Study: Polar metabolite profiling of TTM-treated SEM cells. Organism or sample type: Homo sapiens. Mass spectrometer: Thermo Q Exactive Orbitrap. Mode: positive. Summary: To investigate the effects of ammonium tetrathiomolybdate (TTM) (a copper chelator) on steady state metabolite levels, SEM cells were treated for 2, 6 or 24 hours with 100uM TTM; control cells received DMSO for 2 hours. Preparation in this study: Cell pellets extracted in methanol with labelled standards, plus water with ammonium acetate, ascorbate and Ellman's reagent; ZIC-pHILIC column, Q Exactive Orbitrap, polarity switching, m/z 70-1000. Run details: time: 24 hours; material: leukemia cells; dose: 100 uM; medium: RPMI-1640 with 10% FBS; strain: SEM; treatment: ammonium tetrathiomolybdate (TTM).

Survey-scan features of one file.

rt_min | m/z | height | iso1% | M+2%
3.29 | 135.102 | 1.6e5 | - | -
3.29 | 489.002 | 1.6e5 | - | -
3.29 | 307.077 | 1.5e5 | - | -
3.29 | 194.045 | 1.5e5 | - | -
3.29 | 188.100 | 1.3e5 | - | -
3.31 | 782.571 | 6.0e5 | - | -
3.31 | 211.089 | 5.9e5 | - | -
3.31 | 185.082 | 5.5e5 | - | -
3.31 | 774.602 | 4.5e5 | - | -
3.31 | 785.591 | 3.9e5 | - | -
3.31 | 217.119 | 3.8e5 | - | -
3.31 | 745.559 | 3.4e5 | - | -
3.31 | 311.034 | 2.4e5 | - | -
3.31 | 121.040 | 2.1e5 | - | -
3.31 | 905.597 | 2.1e5 | - | -
3.31 | 169.061 | 2.0e5 | - | -
3.31 | 735.574 | 2.0e5 | - | -
3.31 | 164.082 | 1.9e5 | - | -
3.31 | 311.124 | 1.8e5 | - | -
3.31 | 766.575 | 1.7e5 | - | -
3.31 | 254.103 | 1.7e5 | - | -
3.31 | 154.074 | 1.5e5 | - | -
3.32 | 111.056 | 8.1e5 | - | -
3.32 | 382.071 | 7.4e5 | - | -
3.32 | 459.995 | 4.6e5 | - | -
3.32 | 545.060 | 4.5e5 | - | -
3.32 | 113.066 | 4.2e5 | - | -
3.32 | 809.590 | 4.2e5 | - | -
3.32 | 815.638 | 3.9e5 | - | -
3.32 | 211.108 | 2.8e5 | - | -
3.32 | 768.591 | 2.8e5 | - | -
3.32 | 86.060 | 2.5e5 | - | -
3.32 | 234.134 | 2.5e5 | - | -
3.32 | 346.071 | 2.4e5 | - | -
3.32 | 421.319 | 2.3e5 | - | -
3.32 | 157.170 | 2.3e5 | - | -
3.32 | 180.077 | 1.9e5 | - | -
3.32 | 745.596 | 1.8e5 | - | -
3.32 | 87.400 | 1.8e5 | - | -
3.34 | 214.072 | 7.7e5 | - | -
3.34 | 434.314 | 6.3e5 | - | -
3.34 | 159.150 | 2.6e5 | - | -
3.34 | 755.579 | 2.1e5 | - | -
3.34 | 725.533 | 1.9e5 | - | -
3.34 | 213.124 | 1.7e5 | - | -
3.34 | 394.290 | 1.7e5 | - | -
3.34 | 210.101 | 1.3e5 | - | -
3.36 | 599.059 | 6.6e5 | 31 | -
3.36 | 532.017 | 6.4e5 | - | -
3.36 | 894.854 | 5.3e5 | - | -
3.36 | 662.023 | 4.7e5 | - | -
3.36 | 904.592 | 3.7e5 | - | -
3.36 | 488.009 | 3.4e5 | - | -
3.36 | 775.605 | 3.3e5 | - | -
3.36 | 213.059 | 3.0e5 | - | -
3.36 | 730.540 | 2.9e5 | - | -
3.36 | 253.119 | 2.0e5 | - | -
3.36 | 288.108 | 2.0e5 | - | -
3.36 | 281.140 | 2.0e5 | - | -
3.36 | 627.536 | 1.7e5 | - | -
3.36 | 157.134 | 1.6e5 | - | -
3.36 | 143.155 | 1.6e5 | - | -
3.36 | 468.390 | 1.6e5 | - | -
3.36 | 198.150 | 1.6e5 | - | -
3.36 | 792.592 | 1.6e5 | - | -
3.36 | 716.560 | 1.4e5 | - | -
3.36 | 351.026 | 1.2e5 | - | -
3.38 | 733.559 | 8.6e5 | - | -
3.38 | 255.098 | 3.5e5 | - | -
3.38 | 210.077 | 3.4e5 | - | -
3.38 | 794.607 | 3.1e5 | - | -
3.38 | 441.272 | 3.0e5 | - | -
3.38 | 806.572 | 2.8e5 | 64 | -
3.38 | 539.525 | 2.4e5 | - | -
3.38 | 748.580 | 1.6e5 | - | -
3.38 | 269.175 | 1.6e5 | - | -
3.38 | 97.101 | 1.3e5 | - | -
3.40 | 332.150 | 3.0e5 | - | -
3.40 | 241.119 | 3.0e5 | - | -
3.40 | 265.083 | 1.7e5 | - | -
3.40 | 408.370 | 1.7e5 | - | -
3.40 | 241.156 | 1.6e5 | - | -
3.42 | 357.130 | 3.6e5 | - | -
3.42 | 226.071 | 3.3e5 | - | -
3.42 | 113.078 | 3.2e5 | - | -
3.42 | 165.066 | 2.9e5 | - | -
3.42 | 260.113 | 2.9e5 | - | -
3.42 | 242.114 | 2.9e5 | - | -
3.42 | 297.109 | 2.3e5 | - | -
3.42 | 726.543 | 2.1e5 | - | -
3.42 | 773.590 | 1.8e5 | - | -
3.42 | 895.857 | 1.8e5 | - | -
3.42 | 777.563 | 1.4e5 | - | -
3.44 | 285.109 | 7.4e5 | - | -
3.44 | 150.055 | 4.7e5 | - | -
3.44 | 355.064 | 3.9e5 | - | -
3.44 | 147.056 | 3.4e5 | - | -
3.44 | 171.085 | 3.0e5 | - | -
3.44 | 212.104 | 2.6e5 | - | -
3.44 | 315.123 | 2.3e5 | - | -
